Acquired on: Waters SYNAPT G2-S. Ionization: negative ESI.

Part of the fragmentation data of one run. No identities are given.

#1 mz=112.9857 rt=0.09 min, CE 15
top (>70%) | 100.204

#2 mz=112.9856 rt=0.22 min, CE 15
top (>70%) | 99.924

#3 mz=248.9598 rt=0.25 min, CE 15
top (>70%) | 101.852; 135.917; 207.988
high (30-70%) | 78.957; 143.977; 166.865; 180.925; 184.874; 186.190

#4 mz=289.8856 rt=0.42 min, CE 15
top (>70%) | 209.869; 209.876; 245.864
high (30-70%) | 128.080; 207.863; 227.852; 227.886
mid (10-30%) | 73.945; 197.915; 209.838

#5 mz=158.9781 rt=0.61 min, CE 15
top (>70%) | 70.999
high (30-70%) | 116.987
mid (10-30%) | 86.991; 114.988; 115.992; 130.981

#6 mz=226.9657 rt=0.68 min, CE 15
top (>70%) | 173.101
high (30-70%) | 94.925; 136.934; 149.096; 151.054; 152.995; 170.892
mid (10-30%) | 72.995; 78.960; 137.036; 156.913; 170.884; 170.898; 183.076

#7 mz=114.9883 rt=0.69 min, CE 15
top (>70%) | 53.110

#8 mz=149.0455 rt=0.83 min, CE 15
top (>70%) | 87.009
high (30-70%) | 72.993; 105.021; 149.043

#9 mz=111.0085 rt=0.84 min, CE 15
top (>70%) | 110.974

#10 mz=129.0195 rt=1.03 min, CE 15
top (>70%) | 100.689

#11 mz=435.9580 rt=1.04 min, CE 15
top (>70%) | 155.952
high (30-70%) | 127.957; 156.958; 167.987; 170.004; 200.949; 283.962
mid (10-30%) | 111.011; 127.921; 139.992; 141.935; 151.889; 151.995; 152.897; 165.972; 195.984; 199.941; 217.952

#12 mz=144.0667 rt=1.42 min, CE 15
top (>70%) | 102.054
high (30-70%) | 144.066

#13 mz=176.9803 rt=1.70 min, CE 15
top (>70%) | 138.030
high (30-70%) | 83.025
mid (10-30%) | 122.024; 124.017
low (<10%) | 115.054; 123.006

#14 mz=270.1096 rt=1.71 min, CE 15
top (>70%) | 113.034; 124.078; 160.019; 163.005
high (30-70%) | 82.029; 96.961; 118.035; 125.025; 128.034; 139.037; 143.991; 145.060; 168.844; 170.991; 176.073; 178.078; 230.082; 253.083

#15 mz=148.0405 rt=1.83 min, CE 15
top (>70%) | 148.040
high (30-70%) | 120.042; 121.029; 131.039; 133.037
mid (10-30%) | 135.019; 146.029

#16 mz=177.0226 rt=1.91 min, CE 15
top (>70%) | 150.055
high (30-70%) | 97.954; 116.016; 133.027; 146.023; 157.090; 177.020
mid (10-30%) | 137.021

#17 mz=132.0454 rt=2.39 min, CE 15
top (>70%) | 132.046

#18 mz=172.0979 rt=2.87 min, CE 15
top (>70%) | 111.221

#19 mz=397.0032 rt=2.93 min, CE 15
top (>70%) | 187.007
high (30-70%) | 107.050
low (<10%) | 188.010

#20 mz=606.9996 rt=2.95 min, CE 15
top (>70%) | 187.007
mid (10-30%) | 107.050; 397.004
low (<10%) | 79.958; 188.011; 189.004; 398.009

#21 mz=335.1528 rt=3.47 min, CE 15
top (>70%) | 335.153
low (<10%) | 88.988; 109.032; 132.053; 137.059; 147.084; 181.081; 195.095; 215.090; 219.065; 225.868; 243.878; 245.879; 253.275; 265.161; 274.052; 274.879; 288.802

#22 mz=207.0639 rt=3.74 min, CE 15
top (>70%) | 122.063
high (30-70%) | 102.936; 104.944; 128.992; 133.025
mid (10-30%) | 179.069

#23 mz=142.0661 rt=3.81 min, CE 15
top (>70%) | 127.038
high (30-70%) | 64.671; 142.065

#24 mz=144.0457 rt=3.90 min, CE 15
top (>70%) | 144.283

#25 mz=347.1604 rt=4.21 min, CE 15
top (>70%) | 347.161
mid (10-30%) | 75.006; 85.029; 106.981; 137.095; 149.908; 163.077; 171.139; 199.114; 218.128; 249.151; 255.088
low (<10%) | 165.020; 168.110; 215.107; 229.148; 280.170; 281.167

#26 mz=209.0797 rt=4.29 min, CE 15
top (>70%) | 141.092
high (30-70%) | 209.079
mid (10-30%) | 142.095; 163.072; 165.092; 181.085; 209.083
low (<10%) | 116.951; 191.072

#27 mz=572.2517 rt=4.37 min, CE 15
top (>70%) | 572.253
low (<10%) | 96.959; 98.956; 133.012; 242.973; 315.083; 329.101; 331.115; 342.110; 367.990; 376.786; 398.019; 411.102; 451.092; 471.895; 507.156; 529.131; 559.255

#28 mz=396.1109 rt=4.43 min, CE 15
top (>70%) | 396.111
high (30-70%) | 316.155
mid (10-30%) | 147.044; 148.048; 168.101; 317.159
low (<10%) | 79.957; 96.046; 127.052; 150.092; 168.106; 188.012; 211.987; 228.008; 230.007; 286.999; 335.088; 353.100

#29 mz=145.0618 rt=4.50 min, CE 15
top (>70%) | 61.675; 115.043
high (30-70%) | 116.936

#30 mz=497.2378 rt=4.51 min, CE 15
top (>70%) | 320.196
mid (10-30%) | 319.189; 321.195
low (<10%) | 101.025; 119.035; 129.019; 202.984; 203.002; 206.987; 314.052; 345.184; 413.853; 429.207; 497.231

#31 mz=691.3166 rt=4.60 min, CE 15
top (>70%) | 345.155
mid (10-30%) | 346.158

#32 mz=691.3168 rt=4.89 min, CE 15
top (>70%) | 345.155
mid (10-30%) | 346.158

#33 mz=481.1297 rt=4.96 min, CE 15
top (>70%) | 345.156
mid (10-30%) | 259.055; 273.133; 346.157; 348.173; 414.149
low (<10%) | 219.138; 232.964; 236.099; 239.124; 261.108; 305.132; 307.190; 323.089; 354.805; 367.144; 395.219; 412.073

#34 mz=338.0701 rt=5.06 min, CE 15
top (>70%) | 258.113
mid (10-30%) | 159.045; 259.117
low (<10%) | 146.039; 187.040

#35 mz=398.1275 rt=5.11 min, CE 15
top (>70%) | 318.171
high (30-70%) | 398.127
mid (10-30%) | 217.086; 319.174
low (<10%) | 148.053; 161.061

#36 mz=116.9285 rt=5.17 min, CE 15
top (>70%) | 99.925
mid (10-30%) | 116.930

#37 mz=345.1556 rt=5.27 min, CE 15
top (>70%) | 242.051; 345.160
high (30-70%) | 175.198
mid (10-30%) | 65.099; 95.130; 100.954; 107.856; 123.087; 147.045; 168.973; 180.073; 195.156; 222.807; 309.075; 317.676; 327.143; 333.036; 334.258

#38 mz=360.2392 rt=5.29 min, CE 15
top (>70%) | 360.239
mid (10-30%) | 74.027; 135.048; 147.045; 149.096; 167.110; 183.098; 217.083; 231.106; 241.144; 252.029; 265.105; 266.073; 273.814; 278.804; 282.808; 284.221; 311.046

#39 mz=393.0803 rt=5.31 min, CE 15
top (>70%) | 194.119
high (30-70%) | 124.077; 146.939; 267.132; 316.152
mid (10-30%) | 100.077; 112.985; 148.053; 149.062; 149.901; 167.919; 168.101; 169.106; 174.957; 198.114; 200.117; 327.098; 348.100

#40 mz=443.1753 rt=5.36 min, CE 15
top (>70%) | 443.174
mid (10-30%) | 96.960
low (<10%) | 132.904; 150.917; 151.923; 174.956; 202.891; 207.863; 267.160; 268.163; 271.190; 308.090; 377.139; 385.167; 397.139; 399.076; 407.774; 412.375

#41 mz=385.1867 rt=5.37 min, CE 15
top (>70%) | 113.023; 385.183
high (30-70%) | 84.938; 97.961; 136.909; 136.916; 138.939; 215.037; 225.869; 263.206; 291.148; 306.174
mid (10-30%) | 171.950; 208.134; 237.872; 242.068; 272.127; 318.079

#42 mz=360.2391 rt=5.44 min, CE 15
top (>70%) | 237.051; 239.071; 258.877; 352.983
high (30-70%) | 124.078; 127.052; 137.098; 145.066; 146.060; 148.983; 158.979; 167.022; 185.115; 215.066; 224.874; 232.828; 257.166; 284.069

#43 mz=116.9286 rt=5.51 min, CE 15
top (>70%) | 99.926

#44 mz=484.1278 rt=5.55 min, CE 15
top (>70%) | 272.128
mid (10-30%) | 273.132; 484.127
low (<10%) | 267.175

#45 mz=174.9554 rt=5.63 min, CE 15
top (>70%) | 163.034

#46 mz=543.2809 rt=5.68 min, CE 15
top (>70%) | 543.281
low (<10%) | 75.010; 113.022; 320.098; 337.239; 425.254; 461.143; 496.132; 525.268; 526.273

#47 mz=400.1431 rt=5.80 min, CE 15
top (>70%) | 219.103
high (30-70%) | 320.187; 400.143
mid (10-30%) | 220.106; 321.191
low (<10%) | 236.128

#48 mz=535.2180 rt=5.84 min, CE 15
top (>70%) | 175.024; 309.875
high (30-70%) | 75.008; 120.928; 245.067; 294.042; 329.136; 333.208; 341.098; 355.059; 363.105; 378.818; 380.772; 383.758; 401.166; 408.044; 445.220; 535.222

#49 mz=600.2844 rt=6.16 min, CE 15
top (>70%) | 600.284
low (<10%) | 96.960

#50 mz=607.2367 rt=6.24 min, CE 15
top (>70%) | 531.220; 541.264; 563.246
mid (10-30%) | 532.224; 539.249; 542.269; 564.251
low (<10%) | 72.993; 154.997; 457.184; 458.189; 501.208; 517.100; 540.251; 540.258

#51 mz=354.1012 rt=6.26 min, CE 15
top (>70%) | 163.076; 233.155
high (30-70%) | 218.084; 274.144
mid (10-30%) | 79.955; 116.930; 117.070; 174.092; 176.084; 243.033; 243.037; 275.147
low (<10%) | 150.067; 151.079; 152.107; 164.079; 251.129; 275.091

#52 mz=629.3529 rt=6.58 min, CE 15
top (>70%) | 629.353
low (<10%) | 85.028; 96.898; 113.023; 117.021; 153.934; 161.099; 167.109; 175.025; 407.239; 479.226; 535.843; 547.217; 553.263; 567.033; 582.331; 583.330; 585.320

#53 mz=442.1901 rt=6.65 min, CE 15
top (>70%) | 374.069; 442.188
mid (10-30%) | 96.959; 113.025; 155.945; 225.129; 264.091; 266.146; 374.196; 379.214
low (<10%) | 71.050; 121.032; 177.092; 303.094; 323.828; 326.360; 348.234; 376.108

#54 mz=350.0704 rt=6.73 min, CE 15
top (>70%) | 270.115
mid (10-30%) | 159.046; 271.117; 272.130; 274.145
low (<10%) | 135.046; 187.041; 273.131; 350.070

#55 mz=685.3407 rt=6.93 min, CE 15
top (>70%) | 411.202
high (30-70%) | 275.026; 277.022; 623.385
mid (10-30%) | 153.057; 180.969; 189.974; 303.950; 317.161; 382.811; 443.184; 476.154; 495.211; 509.350; 549.762; 578.100; 599.183; 668.245

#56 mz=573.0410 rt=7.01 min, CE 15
top (>70%) | 437.180; 496.272
high (30-70%) | 174.959; 391.137; 439.227; 462.118; 499.753; 506.201; 530.245
mid (10-30%) | 114.985; 240.967; 329.181; 377.228; 395.306; 399.194; 399.272; 401.146; 504.272

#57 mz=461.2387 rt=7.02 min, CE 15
top (>70%) | 245.116
high (30-70%) | 173.094; 289.106; 415.218
mid (10-30%) | 150.104; 191.106; 287.221; 416.221; 461.236
low (<10%) | 85.029; 113.024; 157.088; 170.960; 223.135; 285.206; 303.085; 415.127

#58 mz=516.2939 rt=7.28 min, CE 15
top (>70%) | 471.241
mid (10-30%) | 472.250
low (<10%) | 96.959; 177.166; 275.164; 341.172; 343.190; 369.116; 473.233

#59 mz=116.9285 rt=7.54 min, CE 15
top (>70%) | 99.925
high (30-70%) | 116.928
mid (10-30%) | 100.925; 101.926
low (<10%) | 100.077

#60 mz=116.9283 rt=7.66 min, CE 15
top (>70%) | 99.926
high (30-70%) | 116.929
mid (10-30%) | 73.004; 78.937; 87.908; 111.126
low (<10%) | 71.922; 84.932; 96.884; 100.084; 100.927

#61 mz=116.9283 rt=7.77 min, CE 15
top (>70%) | 99.925
high (30-70%) | 116.929
mid (10-30%) | 59.067; 74.057; 100.103; 100.928; 107.001; 108.891

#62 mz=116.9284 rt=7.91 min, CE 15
top (>70%) | 99.926
mid (10-30%) | 89.995; 108.936; 116.928
low (<10%) | 82.026; 82.047; 92.049; 100.927; 101.920; 106.913

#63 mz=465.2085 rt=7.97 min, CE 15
top (>70%) | 397.223
high (30-70%) | 116.928
mid (10-30%) | 183.020; 279.194; 397.199; 398.228
low (<10%) | 85.028; 238.841; 265.138; 265.154; 293.108; 298.153; 325.183; 328.803; 337.220; 343.276; 370.986; 422.935

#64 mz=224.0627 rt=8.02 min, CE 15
top (>70%) | 160.899; 197.060
high (30-70%) | 79.957

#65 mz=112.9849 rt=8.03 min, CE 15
top (>70%) | 99.925
mid (10-30%) | 97.933

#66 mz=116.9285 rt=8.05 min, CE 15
top (>70%) | 99.926; 116.928
mid (10-30%) | 50.022; 100.926
low (<10%) | 101.925

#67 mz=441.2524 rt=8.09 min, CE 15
top (>70%) | 441.251
mid (10-30%) | 89.026; 102.949; 123.116; 150.914; 329.196
low (<10%) | 223.133; 225.044; 226.881; 238.837; 238.926; 239.900; 288.830; 288.839; 354.847; 363.253; 372.764; 397.108

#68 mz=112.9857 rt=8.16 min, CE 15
top (>70%) | 99.926
mid (10-30%) | 97.932; 100.091

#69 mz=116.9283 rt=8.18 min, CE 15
top (>70%) | 99.926
mid (10-30%) | 100.926; 116.929
low (<10%) | 75.031; 76.972; 99.121

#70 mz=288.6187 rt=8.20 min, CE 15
top (>70%) | 96.960
high (30-70%) | 124.010; 124.143; 169.029; 208.867; 277.774
mid (10-30%) | 117.928; 124.005; 155.909; 199.847; 216.114; 219.142; 229.146

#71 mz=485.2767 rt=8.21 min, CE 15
top (>70%) | 485.278
mid (10-30%) | 96.959
low (<10%) | 100.933; 116.927; 144.925; 197.863; 215.897; 230.890; 238.821; 274.858; 300.804; 304.824; 332.750; 358.194; 421.219; 428.710; 463.212; 473.346

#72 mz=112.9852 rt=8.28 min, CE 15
top (>70%) | 99.925
mid (10-30%) | 98.900

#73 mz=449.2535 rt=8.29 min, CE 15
top (>70%) | 329.165; 359.162; 449.257
high (30-70%) | 112.983; 115.005; 144.920; 184.907; 214.964; 223.095; 262.835; 292.084; 321.056; 409.114; 423.741; 433.271
mid (10-30%) | 348.788; 382.754

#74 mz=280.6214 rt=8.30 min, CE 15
top (>70%) | 237.059; 269.086
high (30-70%) | 116.927; 159.893; 251.079
mid (10-30%) | 130.086; 246.820; 246.833; 269.078
